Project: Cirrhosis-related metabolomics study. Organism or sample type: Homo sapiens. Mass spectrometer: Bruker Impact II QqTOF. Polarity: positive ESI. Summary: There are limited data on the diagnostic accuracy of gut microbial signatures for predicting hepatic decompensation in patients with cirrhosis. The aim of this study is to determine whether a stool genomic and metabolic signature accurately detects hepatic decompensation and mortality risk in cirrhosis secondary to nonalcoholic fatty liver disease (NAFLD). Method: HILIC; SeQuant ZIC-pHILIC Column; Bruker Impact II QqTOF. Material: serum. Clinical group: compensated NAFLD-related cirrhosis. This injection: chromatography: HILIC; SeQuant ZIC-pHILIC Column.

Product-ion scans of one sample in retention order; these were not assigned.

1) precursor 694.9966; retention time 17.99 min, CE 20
284.978/1.00
530.990/0.86
448.986/0.63
269.005/0.51
433.013/0.36
366.983/0.35
694.999/0.25
515.017/0.20
612.995/0.16
531.994/0.12

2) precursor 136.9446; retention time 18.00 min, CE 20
81.034/1.00

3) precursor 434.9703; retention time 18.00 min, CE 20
104.996/1.00
269.004/0.59
187.001/0.56
270.008/0.06
120.970/0.04
188.004/0.03

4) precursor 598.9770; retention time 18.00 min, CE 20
269.004/1.00
433.012/0.47
515.015/0.34
187.001/0.27
104.996/0.15
270.008/0.07
284.979/0.07
351.009/0.06
434.016/0.05
516.019/0.05

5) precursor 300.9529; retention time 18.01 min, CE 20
136.945/1.00
120.970/0.10
138.944/0.09

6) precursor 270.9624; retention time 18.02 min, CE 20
104.996/1.00
187.000/0.10

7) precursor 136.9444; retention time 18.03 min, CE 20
81.034/1.00

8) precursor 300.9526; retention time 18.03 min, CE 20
136.945/1.00
138.943/0.15

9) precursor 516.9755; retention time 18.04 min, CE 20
269.005/1.00
187.001/0.63
104.996/0.40
433.012/0.38
351.008/0.13
270.008/0.07
284.979/0.07
120.971/0.05
515.015/0.05
434.016/0.05

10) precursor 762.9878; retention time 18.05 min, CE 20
433.011/1.00
269.005/0.83
515.015/0.69
597.018/0.56
284.978/0.35
761.025/0.26
448.987/0.23
351.008/0.20
598.974/0.19
516.973/0.18

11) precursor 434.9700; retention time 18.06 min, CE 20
104.996/1.00
269.005/0.65
187.001/0.56
120.970/0.08
270.008/0.06
202.974/0.05
284.979/0.04
270.962/0.04

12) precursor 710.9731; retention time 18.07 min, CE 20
284.980/1.00
546.965/0.77
300.952/0.67
269.003/0.44
464.960/0.43
448.987/0.39
530.991/0.38
382.958/0.27
710.970/0.27
515.014/0.27

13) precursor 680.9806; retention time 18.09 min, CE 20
269.005/1.00
515.015/0.88
433.012/0.66
284.978/0.39
516.975/0.30
679.026/0.22
351.009/0.20
530.991/0.17
448.987/0.14
516.023/0.13

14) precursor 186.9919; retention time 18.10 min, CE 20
104.996/1.00
105.999/0.03

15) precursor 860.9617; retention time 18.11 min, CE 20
530.987/1.00
448.986/0.67
860.959/0.38
284.976/0.36
515.016/0.36
694.993/0.34
858.996/0.31
546.966/0.30
433.013/0.27
612.996/0.26

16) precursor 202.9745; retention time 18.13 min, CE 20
120.971/1.00
104.996/0.25

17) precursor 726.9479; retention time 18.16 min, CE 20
300.953/1.00
284.978/0.80
562.940/0.69
546.969/0.51
464.965/0.45
136.944/0.39
448.988/0.30

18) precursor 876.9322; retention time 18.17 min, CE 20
546.960/1.00
464.959/0.91
530.986/0.71
448.987/0.56
710.971/0.50
874.978/0.43

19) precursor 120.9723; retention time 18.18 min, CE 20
81.035/1.00

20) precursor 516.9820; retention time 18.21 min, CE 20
269.005/1.00
187.000/0.57
433.012/0.39
104.996/0.38
284.978/0.28
202.975/0.21
120.970/0.20
270.963/0.20
434.970/0.20
351.009/0.15

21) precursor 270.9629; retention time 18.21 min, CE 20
104.996/1.00
187.001/0.12
120.971/0.03

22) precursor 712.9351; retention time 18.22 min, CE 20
546.965/1.00
284.979/0.84
300.953/0.84
464.960/0.40
448.990/0.35
382.958/0.34
530.991/0.29
548.958/0.26
548.925/0.25
710.979/0.25

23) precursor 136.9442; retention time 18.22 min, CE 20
81.035/1.00

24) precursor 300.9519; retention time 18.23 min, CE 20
136.945/1.00
138.943/0.13
218.950/0.04
120.971/0.04
137.947/0.03

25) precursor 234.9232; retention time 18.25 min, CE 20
136.944/1.00

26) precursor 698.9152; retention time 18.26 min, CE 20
284.979/1.00
300.952/0.90
532.949/0.88
448.986/0.61
546.965/0.49
286.936/0.47

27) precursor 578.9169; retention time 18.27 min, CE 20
136.944/1.00
316.926/0.58
218.949/0.54
269.003/0.46
300.953/0.41
284.977/0.37
480.936/0.34

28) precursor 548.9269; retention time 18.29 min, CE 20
136.944/1.00
300.953/0.54
284.978/0.51
218.947/0.43
464.962/0.25
202.974/0.25
382.957/0.22
120.970/0.21
448.988/0.17
286.937/0.15

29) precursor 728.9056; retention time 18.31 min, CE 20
300.953/1.00
316.927/0.55
562.939/0.50
464.961/0.42

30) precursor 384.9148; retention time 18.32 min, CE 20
136.945/1.00
120.970/0.18
218.949/0.18
138.943/0.16
284.978/0.11
300.953/0.10
202.975/0.06
122.929/0.05
220.948/0.04

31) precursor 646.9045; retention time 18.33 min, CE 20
300.952/1.00
136.945/0.78
218.949/0.52
480.938/0.48
316.931/0.38
546.959/0.36
302.909/0.34
464.960/0.30
284.977/0.30

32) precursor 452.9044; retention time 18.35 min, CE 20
136.944/1.00
122.930/0.43
120.972/0.24
218.949/0.23
284.977/0.23
286.938/0.21
300.953/0.19
138.943/0.16
202.974/0.15

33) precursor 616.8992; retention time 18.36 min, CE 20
136.944/1.00
300.953/0.82
286.937/0.74
284.977/0.71
450.945/0.57
218.947/0.46

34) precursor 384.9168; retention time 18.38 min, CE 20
136.945/1.00
138.943/0.18
120.971/0.17
218.948/0.17
122.929/0.13
300.952/0.09
202.976/0.09
284.977/0.05

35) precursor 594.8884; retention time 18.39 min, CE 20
136.944/1.00

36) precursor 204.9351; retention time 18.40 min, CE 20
120.970/1.00
122.930/0.41

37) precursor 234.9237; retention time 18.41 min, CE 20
136.945/1.00

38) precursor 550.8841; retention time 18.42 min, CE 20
136.946/1.00
218.948/0.48
122.929/0.44
300.952/0.40
302.910/0.28
138.944/0.25
466.919/0.25

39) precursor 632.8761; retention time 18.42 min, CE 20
136.945/1.00
300.953/0.82

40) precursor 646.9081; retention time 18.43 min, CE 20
316.926/1.00
300.952/0.84
136.944/0.75
480.933/0.61
286.936/0.58

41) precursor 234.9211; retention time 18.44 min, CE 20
136.945/1.00
138.944/0.14

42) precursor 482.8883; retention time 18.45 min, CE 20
136.945/1.00
218.950/0.27
300.953/0.25
316.927/0.19
138.943/0.16
234.924/0.16
122.928/0.13

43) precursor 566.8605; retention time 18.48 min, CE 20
136.945/1.00
218.949/0.61
302.911/0.34

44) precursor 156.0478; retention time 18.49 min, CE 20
98.978/1.00
156.049/0.83

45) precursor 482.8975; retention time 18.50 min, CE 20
136.944/1.00
218.950/0.32
316.925/0.23

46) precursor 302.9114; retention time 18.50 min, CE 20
136.945/1.00
122.928/0.15
138.942/0.14

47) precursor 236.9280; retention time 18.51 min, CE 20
136.945/1.00
138.944/0.20

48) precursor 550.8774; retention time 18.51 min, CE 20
136.944/1.00
300.952/0.39
286.939/0.38

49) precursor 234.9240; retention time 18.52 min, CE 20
136.944/1.00

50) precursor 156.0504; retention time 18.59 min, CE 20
98.979/1.00

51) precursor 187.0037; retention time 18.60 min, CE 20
104.995/1.00

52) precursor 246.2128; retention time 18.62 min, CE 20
246.211/1.00

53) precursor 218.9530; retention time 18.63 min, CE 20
136.945/1.00
98.979/0.44

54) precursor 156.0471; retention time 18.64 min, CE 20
98.978/1.00

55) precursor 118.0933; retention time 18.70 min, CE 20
118.091/1.00

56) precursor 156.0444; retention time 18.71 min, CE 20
98.980/1.00

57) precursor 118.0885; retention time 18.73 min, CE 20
118.092/1.00

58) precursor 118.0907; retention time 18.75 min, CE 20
118.089/1.00

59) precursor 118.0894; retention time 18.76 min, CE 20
118.091/1.00

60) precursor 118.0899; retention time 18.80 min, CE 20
118.091/1.00

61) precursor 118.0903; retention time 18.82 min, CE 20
118.091/1.00

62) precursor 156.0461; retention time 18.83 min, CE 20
98.978/1.00

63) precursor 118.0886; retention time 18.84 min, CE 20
118.091/1.00

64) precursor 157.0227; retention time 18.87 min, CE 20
98.979/1.00

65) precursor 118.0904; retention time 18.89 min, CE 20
118.090/1.00

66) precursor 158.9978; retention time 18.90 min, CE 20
98.980/1.00

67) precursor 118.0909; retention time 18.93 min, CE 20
118.091/1.00

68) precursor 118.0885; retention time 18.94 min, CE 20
118.091/1.00

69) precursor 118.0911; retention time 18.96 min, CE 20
118.091/1.00

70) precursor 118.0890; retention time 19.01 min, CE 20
118.090/1.00

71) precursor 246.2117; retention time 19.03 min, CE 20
246.212/1.00

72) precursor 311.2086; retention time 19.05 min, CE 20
311.207/1.00

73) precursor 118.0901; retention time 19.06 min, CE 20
118.090/1.00

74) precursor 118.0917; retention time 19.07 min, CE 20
118.091/1.00

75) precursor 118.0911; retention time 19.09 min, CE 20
118.092/1.00

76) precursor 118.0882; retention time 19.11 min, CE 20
118.090/1.00

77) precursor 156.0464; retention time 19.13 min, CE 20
98.979/1.00

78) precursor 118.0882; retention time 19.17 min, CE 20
118.091/1.00

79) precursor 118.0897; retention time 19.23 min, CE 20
118.090/1.00

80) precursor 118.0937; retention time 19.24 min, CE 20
118.090/1.00

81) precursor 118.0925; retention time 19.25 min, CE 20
118.090/1.00

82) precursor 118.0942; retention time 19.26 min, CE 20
118.090/1.00

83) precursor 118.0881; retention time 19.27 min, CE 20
118.090/1.00

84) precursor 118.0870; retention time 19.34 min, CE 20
118.091/1.00

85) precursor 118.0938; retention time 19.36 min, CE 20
118.091/1.00

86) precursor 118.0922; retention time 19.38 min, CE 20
118.090/1.00

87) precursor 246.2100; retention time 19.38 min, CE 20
246.214/1.00

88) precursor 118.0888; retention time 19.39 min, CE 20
118.092/1.00

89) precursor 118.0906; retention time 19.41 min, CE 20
118.090/1.00

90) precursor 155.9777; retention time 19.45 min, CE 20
98.979/1.00

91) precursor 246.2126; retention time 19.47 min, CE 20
246.210/1.00

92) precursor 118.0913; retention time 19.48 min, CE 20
118.091/1.00

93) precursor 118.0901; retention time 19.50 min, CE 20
118.090/1.00

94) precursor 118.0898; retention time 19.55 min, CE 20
118.091/1.00

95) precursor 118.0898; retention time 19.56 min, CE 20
118.091/1.00

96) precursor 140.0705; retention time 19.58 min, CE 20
83.025/1.00

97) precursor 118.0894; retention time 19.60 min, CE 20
118.089/1.00

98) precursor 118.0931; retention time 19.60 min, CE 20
118.091/1.00

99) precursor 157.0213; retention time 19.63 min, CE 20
98.979/1.00

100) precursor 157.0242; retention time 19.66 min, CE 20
98.979/1.00
